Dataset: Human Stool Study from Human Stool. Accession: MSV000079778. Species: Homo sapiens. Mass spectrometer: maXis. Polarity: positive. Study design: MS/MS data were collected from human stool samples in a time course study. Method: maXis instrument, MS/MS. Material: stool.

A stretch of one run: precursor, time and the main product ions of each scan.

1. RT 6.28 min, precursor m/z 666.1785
m/z 102.0731 47; 111.0770 10; 124.0860 44; 133.0917 100; 134.0960 8; 144.0827 14; 146.0992 22; 155.1053 18; 159.1087 9; 166.0965 20; 168.1141 9; 177.1186 46; 178.1227 11; 188.1085 8; 210.1257 7; 221.1449 10; 232.1397 9; 481.2763 10

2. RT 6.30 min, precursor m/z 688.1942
m/z 102.0739 60; 111.0784 8; 117.0966 9; 124.0866 35; 131.0760 6; 133.0923 100; 134.0956 8; 144.0833 16; 146.1007 30; 155.1043 25; 166.0978 16; 168.1144 11; 175.1011 6; 177.1205 78; 178.1247 6; 188.1102 11; 221.1463 14; 265.1768 7

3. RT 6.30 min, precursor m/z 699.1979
m/z 102.0731 50; 113.0658 7; 117.0965 9; 124.0871 40; 131.0757 6; 133.0927 100; 134.0957 7; 144.0834 14; 146.1009 34; 155.1068 18; 166.0973 11; 168.1142 14; 175.1039 8; 177.1196 56; 188.1114 5; 190.1269 6; 199.1329 6; 221.1485 10

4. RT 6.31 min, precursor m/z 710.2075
m/z 102.0729 38; 113.0654 5; 117.0970 6; 124.0869 39; 131.0752 6; 133.0921 100; 134.0956 7; 144.0832 16; 146.1004 27; 155.1053 19; 166.0979 10; 168.1148 7; 175.1038 5; 177.1201 58; 188.1108 9; 199.1333 5; 210.1258 6; 221.1471 12

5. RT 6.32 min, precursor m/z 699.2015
m/z 102.0728 41; 111.0784 8; 117.0965 9; 124.0861 39; 131.0755 10; 133.0920 100; 144.0825 18; 146.1007 27; 155.1059 20; 166.0965 11; 168.1135 10; 175.1029 6; 177.1195 50; 188.1125 6; 190.1283 5; 199.1340 9; 210.1260 6; 221.1472 9

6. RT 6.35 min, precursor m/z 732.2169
m/z 102.0728 37; 117.0957 7; 124.0861 35; 131.0745 7; 133.0918 100; 134.0939 6; 144.0827 13; 146.0994 27; 155.1047 14; 166.0961 14; 168.1141 11; 175.1014 8; 177.1189 61; 188.1096 14; 199.1326 7; 210.1238 7; 221.1459 13; 232.1365 6

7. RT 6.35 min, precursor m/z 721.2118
m/z 102.0725 46; 117.0952 6; 124.0857 36; 131.0768 9; 133.0917 100; 134.0959 6; 144.0828 11; 146.1000 26; 155.1054 24; 159.1068 5; 166.0958 8; 168.1138 5; 175.1008 8; 177.1189 47; 188.1087 7; 199.1335 7; 210.1239 5; 221.1463 14

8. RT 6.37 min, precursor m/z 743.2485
m/z 102.0753 49; 117.0984 7; 124.0896 37; 131.0777 6; 133.0953 100; 134.0988 8; 144.0875 13; 146.1040 26; 155.1095 21; 166.1008 9; 168.1186 8; 175.1084 5; 177.1246 53; 178.1276 6; 188.1156 7; 190.1337 6; 199.1391 9; 221.1533 13

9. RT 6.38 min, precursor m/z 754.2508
m/z 102.0752 46; 113.0686 5; 117.1004 5; 124.0897 36; 131.0785 6; 133.0956 100; 134.0984 7; 144.0872 14; 146.1039 29; 155.1098 18; 166.1013 12; 168.1180 10; 175.1070 7; 177.1239 55; 178.1280 6; 188.1157 6; 199.1379 8; 221.1522 14

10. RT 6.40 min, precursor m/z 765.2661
m/z 102.0760 35; 113.0679 5; 117.0994 7; 124.0902 32; 131.0794 6; 133.0965 100; 134.0990 9; 144.0880 12; 146.1047 24; 155.1110 20; 166.1024 8; 168.1190 9; 175.1084 7; 177.1251 53; 178.1282 5; 188.1174 6; 199.1392 6; 221.1542 14

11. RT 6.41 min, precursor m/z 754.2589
m/z 102.0759 50; 117.0999 9; 124.0898 50; 131.0794 11; 133.0961 100; 134.0993 10; 144.0888 13; 146.1046 36; 155.1100 25; 166.1033 12; 168.1191 10; 175.1089 11; 177.1250 61; 178.1284 11; 188.1165 9; 199.1386 6; 221.1553 21; 265.1859 5

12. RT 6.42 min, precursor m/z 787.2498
m/z 102.0719 38; 117.0963 6; 124.0857 41; 131.0753 5; 133.0914 100; 134.0946 7; 144.0818 11; 146.0991 27; 155.1049 15; 166.0959 10; 168.1123 12; 175.1014 7; 177.1182 59; 178.1223 5; 188.1088 6; 199.1321 7; 221.1456 15; 265.1719 5

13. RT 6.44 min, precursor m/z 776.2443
m/z 102.0724 43; 111.0767 6; 113.0639 6; 124.0858 39; 131.0742 6; 133.0911 100; 134.0942 8; 144.0826 7; 146.0991 27; 155.1043 18; 166.0957 8; 168.1130 14; 175.1027 6; 177.1186 54; 188.1095 7; 199.1316 6; 221.1465 12; 265.1753 7

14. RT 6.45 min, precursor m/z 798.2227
m/z 102.0673 38; 117.0902 5; 124.0800 43; 131.0687 6; 133.0852 100; 134.0886 6; 144.0756 12; 146.0924 35; 155.0975 18; 159.0995 6; 166.0885 12; 168.1050 11; 175.0947 7; 177.1105 55; 178.1140 6; 188.1000 5; 199.1220 6; 221.1355 15

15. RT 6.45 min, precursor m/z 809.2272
m/z 102.0674 39; 117.0900 6; 124.0803 39; 131.0691 5; 133.0854 100; 134.0884 7; 144.0755 12; 146.0925 27; 155.0978 19; 159.0989 6; 166.0887 6; 168.1061 13; 175.0943 8; 177.1107 62; 188.1017 7; 190.1189 5; 199.1225 8; 221.1355 13

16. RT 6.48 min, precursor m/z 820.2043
m/z 102.0640 40; 117.0859 9; 124.0753 50; 131.0638 6; 133.0803 100; 134.0831 7; 144.0705 7; 146.0869 37; 155.0921 21; 166.0831 8; 168.0983 13; 175.0868 9; 177.1036 65; 178.1062 7; 188.0945 6; 199.1143 10; 221.1267 23; 265.1525 6

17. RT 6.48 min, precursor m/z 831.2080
m/z 102.0638 37; 117.0860 7; 124.0755 41; 131.0636 9; 133.0802 100; 134.0841 6; 144.0705 13; 146.0871 31; 155.0917 21; 166.0820 8; 168.0985 14; 175.0871 9; 177.1037 60; 188.0945 7; 190.1103 8; 199.1149 9; 221.1277 16; 265.1491 6

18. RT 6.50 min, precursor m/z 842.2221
m/z 102.0645 43; 117.0872 9; 124.0765 35; 131.0643 8; 133.0813 100; 134.0844 7; 144.0715 9; 146.0878 31; 155.0928 21; 166.0833 8; 168.1000 14; 175.0890 11; 177.1052 73; 188.0939 6; 190.1132 6; 199.1173 7; 221.1288 13; 265.1515 6

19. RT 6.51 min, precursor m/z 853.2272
m/z 102.0647 38; 117.0871 8; 124.0766 36; 131.0656 7; 133.0813 100; 134.0844 6; 144.0720 8; 146.0883 33; 155.0928 19; 166.0825 8; 168.1003 9; 175.0884 8; 177.1054 52; 188.0943 6; 190.1126 5; 199.1175 7; 221.1289 13; 265.1542 6

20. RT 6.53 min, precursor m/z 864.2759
m/z 102.0692 42; 117.0915 12; 124.0821 34; 131.0706 7; 133.0873 100; 144.0782 9; 146.0950 28; 155.1001 21; 166.0908 8; 168.1083 13; 175.0971 10; 177.1131 59; 178.1165 5; 188.1030 6; 199.1269 8; 210.1157 5; 221.1387 12; 265.1661 8

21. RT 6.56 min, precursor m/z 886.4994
m/z 102.0653 38; 117.0866 13; 124.0769 44; 131.0645 11; 133.0815 100; 144.0719 14; 146.0884 35; 155.0937 24; 166.0838 8; 168.1006 21; 175.0893 10; 177.1053 67; 178.1084 8; 188.0954 8; 190.1116 8; 199.1178 10; 221.1300 21; 265.1526 7

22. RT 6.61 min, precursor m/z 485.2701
m/z 102.0627 74; 124.0740 33; 131.0566 13; 133.0798 100; 138.0275 18; 139.0457 23; 146.0855 28; 147.0294 21; 155.0916 13; 168.1013 15; 177.1034 66; 196.0760 13; 218.0882 12; 233.0566 30; 240.1019 14; 277.0800 22; 321.1037 12; 481.2305 19

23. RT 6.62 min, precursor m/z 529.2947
m/z 102.0631 58; 111.0686 12; 113.0543 8; 115.0701 10; 124.0745 52; 133.0794 100; 139.0472 7; 144.0706 19; 146.0880 21; 155.0923 17; 168.0991 9; 175.0883 10; 177.1028 52; 178.1043 9; 182.0478 6; 196.0752 14; 221.1288 8; 240.1004 10

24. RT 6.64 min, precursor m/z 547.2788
m/z 102.0586 48; 111.0626 5; 113.0482 5; 117.0813 5; 124.0689 40; 133.0739 100; 134.0766 7; 144.0632 5; 146.0797 22; 152.0447 4; 155.0838 15; 159.0852 4; 166.0721 4; 168.0914 6; 177.0952 39; 178.0963 4; 221.1164 7; 393.1682 5

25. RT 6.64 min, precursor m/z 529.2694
m/z 102.0584 46; 111.0627 6; 117.0806 8; 124.0688 35; 131.0559 10; 133.0745 100; 139.0345 7; 146.0792 23; 155.0850 21; 159.0873 6; 163.0102 7; 168.0914 10; 175.0818 10; 177.0945 44; 196.0658 6; 221.1176 14; 233.0459 7; 481.2149 8

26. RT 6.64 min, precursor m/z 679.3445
m/z 102.0581 48; 124.0685 38; 131.0503 11; 133.0737 100; 137.0488 11; 138.0182 9; 144.0635 29; 146.0793 32; 155.0832 18; 166.0742 33; 168.0896 15; 177.0952 76; 178.0977 10; 182.0421 11; 188.0838 21; 190.1010 10; 210.0946 12; 221.1152 20

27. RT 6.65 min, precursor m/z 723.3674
m/z 102.0584 34; 113.0484 7; 117.0792 12; 124.0703 48; 133.0733 100; 134.0752 10; 144.0641 34; 146.0798 50; 155.0832 13; 166.0741 20; 168.0905 27; 175.0807 11; 177.0942 74; 188.0861 11; 199.1032 7; 221.1160 10; 265.1352 8; 419.1820 7

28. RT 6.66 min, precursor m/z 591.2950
m/z 102.0576 53; 124.0679 37; 133.0723 100; 134.0747 7; 144.0611 20; 146.0781 29; 152.0447 7; 155.0824 17; 160.0286 7; 166.0720 11; 168.0889 10; 174.0547 10; 175.0744 8; 177.0934 62; 178.0959 7; 188.0821 7; 221.1144 18; 525.2302 7

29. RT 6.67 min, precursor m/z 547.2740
m/z 102.0575 47; 111.0615 10; 113.0477 6; 117.0800 6; 124.0674 44; 131.0497 7; 133.0724 100; 134.0763 6; 144.0613 11; 146.0779 30; 152.0451 6; 155.0819 17; 168.0856 10; 175.0752 7; 177.0935 44; 178.0950 6; 221.1147 8; 481.2087 8

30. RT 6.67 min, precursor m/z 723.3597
m/z 102.0571 42; 113.0487 12; 124.0672 53; 133.0720 100; 134.0744 17; 144.0617 29; 146.0791 34; 155.0790 17; 166.0689 29; 168.0905 31; 177.0928 74; 188.0804 13; 199.0730 15; 204.0452 12; 210.0896 14; 221.1135 14; 262.0988 12; 657.2905 10

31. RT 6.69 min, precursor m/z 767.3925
m/z 102.0584 33; 113.0507 8; 117.0800 6; 124.0690 34; 131.0560 8; 133.0738 100; 134.0783 7; 144.0642 22; 146.0807 23; 155.0864 11; 166.0735 21; 168.0898 12; 177.0960 53; 188.0846 11; 190.1017 10; 210.0958 9; 221.1172 19; 232.1062 8

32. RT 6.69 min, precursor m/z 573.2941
m/z 102.0588 70; 117.0809 5; 124.0697 35; 131.0567 7; 133.0742 100; 134.0779 5; 144.0644 11; 146.0807 24; 152.0441 7; 155.0836 14; 166.0746 10; 168.0915 7; 175.0791 6; 177.0956 57; 178.0987 5; 199.1056 5; 221.1169 12; 437.1940 4

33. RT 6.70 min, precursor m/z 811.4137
m/z 102.0588 30; 113.0493 7; 117.0804 8; 124.0704 34; 133.0743 100; 137.0492 6; 144.0642 25; 146.0802 40; 155.0844 18; 166.0747 22; 168.0913 11; 175.0811 9; 177.0951 66; 188.0854 17; 199.1047 9; 210.0969 11; 221.1165 22; 232.1089 9

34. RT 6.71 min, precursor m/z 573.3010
m/z 102.0607 65; 111.0661 6; 117.0822 6; 124.0717 43; 131.0579 8; 133.0762 100; 134.0794 9; 144.0658 15; 146.0824 22; 152.0475 8; 155.0870 15; 166.0763 9; 168.0927 14; 174.0601 7; 177.0983 55; 178.1017 7; 190.1047 5; 221.1217 8

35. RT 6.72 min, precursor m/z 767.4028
m/z 102.0601 54; 117.0828 13; 124.0720 25; 133.0753 100; 144.0665 24; 146.0835 40; 159.0879 14; 166.0779 41; 168.0923 24; 175.0769 15; 177.0975 62; 188.0863 19; 190.1061 15; 210.0982 19; 221.1193 32; 232.1093 16; 283.1526 13; 309.1644 14

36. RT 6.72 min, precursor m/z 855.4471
m/z 102.0610 23; 113.0515 17; 124.0720 30; 131.0582 10; 133.0761 100; 134.0795 11; 144.0655 32; 146.0822 25; 155.0873 17; 166.0769 42; 168.0919 16; 175.0806 15; 177.0982 62; 188.0870 22; 190.1041 13; 210.0995 16; 221.1194 22; 232.1131 13

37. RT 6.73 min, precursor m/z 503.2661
m/z 102.0598 71; 124.0718 70; 133.0757 100; 139.0394 19; 144.0679 36; 152.0508 31; 155.0869 18; 174.0592 30; 177.0987 42; 190.1029 24; 196.0678 31; 199.0832 20; 218.0845 19; 221.1252 37; 277.0731 25; 403.1919 17; 481.2229 23; 491.2291 17

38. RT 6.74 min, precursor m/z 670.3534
m/z 102.0610 54; 111.0647 7; 113.0507 8; 117.0828 8; 124.0714 43; 131.0615 11; 133.0763 100; 134.0793 14; 144.0666 20; 146.0824 27; 155.0879 13; 166.0777 21; 168.0941 17; 175.0841 8; 177.0986 65; 188.0876 14; 210.1006 7; 221.1228 12

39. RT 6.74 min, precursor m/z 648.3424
m/z 102.0616 35; 124.0715 40; 133.0765 100; 144.0666 35; 146.0834 32; 155.0872 20; 166.0771 27; 168.0931 10; 177.0986 62; 182.0441 9; 188.0895 24; 210.0991 13; 221.1205 17; 232.1104 11; 233.0511 9; 277.0761 9; 437.2001 8; 613.2855 8

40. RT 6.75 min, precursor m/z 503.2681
m/z 102.0620 78; 124.0694 62; 133.0761 100; 144.0657 41; 146.0272 21; 146.0848 27; 147.0280 28; 152.0460 32; 155.0820 18; 160.0394 18; 161.0538 18; 174.0577 45; 177.0977 51; 178.0965 18; 188.0858 19; 210.0980 20; 218.0827 19; 233.0523 19

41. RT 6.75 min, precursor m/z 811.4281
m/z 102.0606 46; 124.0722 38; 133.0767 100; 134.0788 20; 144.0668 14; 146.0837 32; 155.0858 14; 166.0763 26; 168.0943 20; 177.0986 57; 188.0889 13; 190.1043 16; 199.1086 17; 210.1000 15; 221.1192 18; 232.1115 24; 254.1256 22; 265.1212 12

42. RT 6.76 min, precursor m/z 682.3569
m/z 102.0609 41; 117.0833 10; 124.0721 49; 133.0766 100; 144.0663 40; 146.0834 33; 155.0862 13; 166.0782 27; 168.0931 14; 175.0795 9; 177.0990 61; 178.1017 16; 188.0898 16; 190.1064 10; 221.1217 24; 232.1108 10; 254.1268 10; 437.2014 13

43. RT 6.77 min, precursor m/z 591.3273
m/z 102.0633 72; 124.0747 34; 133.0793 100; 137.0576 7; 144.0704 21; 146.0855 34; 152.0520 10; 155.0907 18; 166.0804 18; 168.0976 13; 177.1028 45; 188.0929 8; 190.1080 7; 196.0749 8; 199.0846 8; 221.1264 15; 525.2582 7; 569.2821 7

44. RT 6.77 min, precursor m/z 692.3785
m/z 102.0636 54; 124.0742 35; 131.0614 10; 133.0796 100; 134.0822 11; 144.0688 32; 146.0858 26; 152.0509 10; 155.0914 22; 166.0806 35; 168.0984 19; 177.1033 66; 188.0922 17; 190.1105 14; 210.1067 15; 221.1264 17; 233.0583 13; 254.1322 12

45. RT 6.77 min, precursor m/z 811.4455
m/z 102.0626 43; 124.0750 39; 131.0640 17; 133.0790 100; 144.0687 18; 146.0847 30; 159.0898 17; 166.0795 30; 177.1037 60; 178.1046 16; 190.1073 22; 199.1088 31; 221.1285 24; 254.1344 16; 263.1237 18; 349.1637 21; 573.2759 20; 594.3023 17

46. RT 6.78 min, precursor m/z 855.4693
m/z 102.0632 20; 124.0754 24; 131.0612 15; 133.0790 100; 144.0689 13; 146.0870 28; 149.0841 14; 155.0899 30; 166.0800 19; 168.0985 12; 177.1008 49; 188.0945 11; 210.1031 26; 221.1268 32; 222.1267 14; 240.0960 12; 383.1854 12; 507.2485 12

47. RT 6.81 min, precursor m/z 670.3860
m/z 102.0660 43; 113.0573 9; 117.0886 9; 124.0780 57; 133.0829 100; 134.0865 9; 144.0732 24; 146.0909 24; 155.0937 21; 166.0859 39; 168.1015 17; 177.1079 64; 188.0987 13; 210.1114 13; 221.1327 21; 232.1230 11; 437.2248 10; 525.2797 9

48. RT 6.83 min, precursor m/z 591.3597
m/z 102.0686 100; 117.0924 10; 124.0815 35; 131.0687 12; 133.0867 76; 134.0917 10; 137.0648 12; 144.0774 22; 146.0942 21; 166.0895 17; 168.1089 14; 174.0732 10; 177.1130 67; 178.1155 18; 188.1035 11; 190.1231 13; 221.1387 14; 437.2356 11

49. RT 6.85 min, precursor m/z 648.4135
m/z 102.0730 50; 124.0866 38; 131.0717 12; 133.0920 100; 144.0818 38; 146.0988 29; 155.1053 18; 166.0958 41; 168.1122 20; 177.1189 58; 188.1103 21; 210.1252 11; 219.1270 8; 221.1466 14; 254.1487 13; 262.1366 9; 419.2471 7; 613.3613 12

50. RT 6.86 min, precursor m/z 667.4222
m/z 89.0630 13; 102.0723 52; 124.0853 75; 133.0912 100; 144.0853 46; 146.0982 45; 155.1056 17; 166.0954 36; 168.1131 16; 177.1197 67; 188.1089 16; 221.1461 19; 232.1369 30; 249.1338 14; 254.1488 17; 393.2256 13; 481.2782 14; 657.3863 13

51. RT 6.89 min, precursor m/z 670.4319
m/z 102.0730 37; 115.0809 12; 124.0862 44; 131.0658 10; 133.0917 100; 144.0826 51; 146.1001 37; 166.0984 29; 168.1143 14; 177.1201 60; 188.1076 18; 190.1273 15; 210.1233 12; 221.1466 17; 232.1397 13; 233.0829 12; 595.3585 10; 657.3825 10

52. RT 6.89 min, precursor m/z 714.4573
m/z 102.0730 35; 115.0782 13; 117.0966 13; 124.0864 55; 131.0742 13; 132.0795 14; 133.0925 100; 134.0943 15; 144.0823 40; 146.0988 54; 155.1079 28; 166.0971 45; 168.1122 36; 177.1187 60; 188.1099 33; 199.0998 22; 210.1262 17; 221.1465 26

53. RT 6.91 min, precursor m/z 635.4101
m/z 102.0727 56; 124.0861 60; 133.0923 100; 144.0829 37; 146.0992 34; 155.1067 14; 166.0943 34; 168.1122 17; 177.1191 65; 178.1228 13; 188.1093 15; 196.0940 11; 210.1248 19; 221.1452 19; 233.0796 11; 254.1477 14; 403.2255 11; 613.3564 11

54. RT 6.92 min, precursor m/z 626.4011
m/z 102.0727 33; 124.0852 39; 131.0680 11; 131.0751 12; 133.0921 100; 134.0958 11; 144.0819 39; 146.0986 24; 155.1073 17; 159.1036 11; 166.0981 23; 168.1114 20; 177.1195 58; 188.1125 26; 221.1456 19; 305.1659 15; 306.1647 12; 525.3151 12

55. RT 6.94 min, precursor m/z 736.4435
m/z 102.0693 40; 124.0841 29; 133.0866 100; 144.0789 39; 146.0952 24; 155.1033 30; 166.0911 28; 168.1064 30; 177.1120 69; 181.0854 19; 188.1015 23; 190.1208 25; 210.1142 35; 221.1359 32; 232.1272 32; 243.1548 18; 328.1639 19; 582.3186 19

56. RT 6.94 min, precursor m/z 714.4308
m/z 102.0692 38; 124.0814 50; 133.0868 100; 134.0928 16; 144.0784 73; 146.0943 36; 155.0994 40; 157.0847 18; 166.0903 60; 168.1096 27; 175.0901 16; 177.1131 60; 188.1060 57; 210.1185 31; 216.8747 20; 232.1292 38; 254.1422 32; 551.3109 22

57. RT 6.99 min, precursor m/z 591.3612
m/z 102.0693 71; 124.0823 82; 133.0878 100; 134.0896 15; 144.0765 25; 146.0955 46; 152.0619 14; 155.1010 19; 160.0484 13; 166.0902 47; 168.1077 25; 174.0721 17; 177.1126 93; 190.1194 25; 196.0887 15; 233.0715 16; 251.0857 20; 277.0990 18

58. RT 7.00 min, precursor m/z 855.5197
m/z 102.0686 35; 117.0982 25; 124.0822 48; 129.1029 19; 133.0871 82; 144.0768 25; 146.0932 30; 155.0980 52; 166.0916 28; 168.1062 69; 175.0946 22; 177.1131 100; 188.1048 46; 201.1189 23; 219.1310 24; 221.1397 24; 234.1527 19; 276.1569 25

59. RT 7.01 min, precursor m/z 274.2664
m/z 88.0894 2; 102.0889 5; 106.0829 10; 142.9738 2; 152.9388 3; 161.0470 2; 171.0895 2; 171.1089 2; 181.1012 2; 201.0475 3; 219.9672 2; 225.0223 2; 230.2430 5; 256.0658 2; 256.2559 25; 257.2601 6; 272.2558 2; 274.2668 100

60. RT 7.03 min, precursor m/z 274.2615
m/z 97.9927 1; 99.9841 2; 102.0867 3; 106.0815 7; 110.0559 1; 111.1492 2; 129.0623 1; 139.0064 1; 155.0646 2; 178.0589 1; 194.9081 1; 204.1391 1; 212.2246 2; 230.2341 3; 231.2393 2; 256.2511 22; 257.2557 3; 274.2614 100

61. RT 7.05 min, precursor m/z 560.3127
m/z 102.0634 40; 124.0749 53; 130.0584 16; 133.0802 100; 144.0702 33; 146.0868 28; 152.0570 15; 155.0891 13; 166.0811 21; 174.0725 15; 175.0807 12; 177.1044 43; 196.0758 14; 210.1089 18; 262.1122 13; 349.1633 21; 421.2183 15; 433.0673 12

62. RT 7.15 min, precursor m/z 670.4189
m/z 102.0721 71; 124.0857 66; 131.0754 21; 133.0900 100; 134.0924 17; 144.0817 30; 146.0990 69; 159.1097 19; 166.0949 29; 175.1041 29; 177.1181 71; 179.1159 17; 188.1090 41; 210.1189 28; 221.1470 37; 393.2294 17; 525.3024 21; 604.3353 18

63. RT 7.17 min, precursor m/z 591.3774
m/z 102.0710 67; 113.0597 19; 124.0843 37; 133.0899 100; 144.0802 18; 146.0985 44; 166.0903 24; 168.1109 29; 177.1157 65; 182.0626 20; 196.0879 21; 204.0827 19; 221.1411 27; 232.1369 21; 299.1478 19; 405.7772 17; 437.2440 22; 470.2904 18

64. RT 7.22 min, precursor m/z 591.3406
m/z 102.0654 76; 124.0800 49; 133.0826 100; 144.0731 46; 146.0892 29; 155.0959 31; 166.0846 28; 168.1008 32; 177.1076 73; 199.1137 24; 221.1124 20; 227.0761 21; 303.1663 24; 331.2074 22; 336.1747 21; 375.2345 24; 526.2813 22; 569.3040 27

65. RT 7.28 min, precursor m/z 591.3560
m/z 102.0693 31; 115.0752 22; 117.0896 19; 124.0783 57; 130.0541 25; 133.0856 100; 134.0871 21; 144.0789 44; 146.0931 46; 155.0968 30; 166.0869 26; 168.1044 27; 177.1106 33; 240.1097 36; 254.1472 19; 265.1614 20; 507.2777 21; 526.2969 19

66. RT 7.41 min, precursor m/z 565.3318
m/z 122.0929 34; 124.0784 34; 133.0846 86; 137.0562 24; 149.0837 28; 150.0903 65; 177.1099 34; 221.1453 23; 245.1621 28; 247.1775 24; 273.1573 83; 274.1553 28; 291.1694 100; 292.1703 28; 315.1670 24; 380.2270 24; 440.2495 26; 441.2521 26

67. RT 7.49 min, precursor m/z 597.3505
m/z 102.0676 11; 113.0627 3; 120.0816 6; 124.0761 6; 126.0910 6; 133.0837 7; 173.1297 4; 175.0836 4; 177.0565 4; 180.0978 100; 181.1020 20; 265.1317 4; 305.1773 4; 306.1827 3; 345.1872 6; 470.2423 6; 587.8007 4; 595.3394 5

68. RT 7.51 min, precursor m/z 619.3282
m/z 133.0843 57; 159.1214 33; 166.0849 44; 175.0876 31; 177.1071 37; 193.1032 30; 202.0820 44; 315.1581 100; 351.9561 34; 393.9596 68; 442.1418 30; 475.9798 60; 477.9697 37; 478.7606 34; 491.2186 30; 539.9904 87; 558.0098 76; 619.3276 38

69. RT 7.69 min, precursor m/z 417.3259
m/z 107.0844 21; 109.0974 12; 119.0837 100; 120.0863 16; 121.0980 15; 133.0657 15; 135.0790 11; 149.1283 11; 159.1143 13; 161.1355 11; 189.1591 12; 197.1266 12; 209.1298 12; 211.1423 13; 242.1917 11; 253.1807 11; 255.2050 13; 299.1358 16

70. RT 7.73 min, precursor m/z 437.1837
m/z 67.8898 2; 128.0577 2; 133.0979 2; 155.0135 2; 155.0687 2; 187.1420 2; 199.9957 2; 231.0867 2; 232.0547 2; 233.0641 4; 303.1155 9; 306.0809 3; 335.1883 3; 343.1281 2; 377.8347 2; 397.3131 2; 414.2252 2; 437.1830 100

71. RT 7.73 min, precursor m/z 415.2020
m/z 104.0607 6; 107.0834 19; 117.0688 5; 119.0837 100; 120.0861 29; 133.0630 8; 135.0776 20; 145.0983 5; 147.1120 5; 149.1319 6; 159.1122 4; 199.1421 8; 209.1295 4; 213.1625 5; 225.1337 4; 271.2006 4; 331.2084 4; 357.2724 5

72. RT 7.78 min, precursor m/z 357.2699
m/z 105.0723 35; 107.0861 47; 109.0999 39; 119.0833 74; 121.0984 30; 133.0990 100; 135.1138 54; 147.1141 37; 149.1298 67; 159.1147 33; 161.1302 57; 163.1086 31; 187.1454 43; 189.1605 42; 195.1288 33; 247.1632 38; 261.1769 49; 357.2670 53

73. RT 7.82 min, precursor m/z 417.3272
m/z 107.0833 13; 112.9905 8; 119.0839 100; 120.0868 9; 121.1006 8; 133.0968 10; 135.0755 10; 135.1132 14; 149.1327 8; 161.1303 11; 197.1288 8; 215.1774 7; 221.1472 9; 225.1561 13; 251.1809 7; 255.1980 8; 295.2446 7; 357.2740 23

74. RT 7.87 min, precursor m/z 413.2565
m/z 91.0525 4; 107.0866 4; 109.0991 5; 119.0835 58; 131.9535 4; 135.0897 5; 145.0999 6; 155.0067 6; 169.0995 3; 177.1287 4; 182.8530 3; 196.9072 3; 201.1544 4; 239.0343 5; 244.0667 4; 322.8329 4; 351.1458 4; 413.2575 100
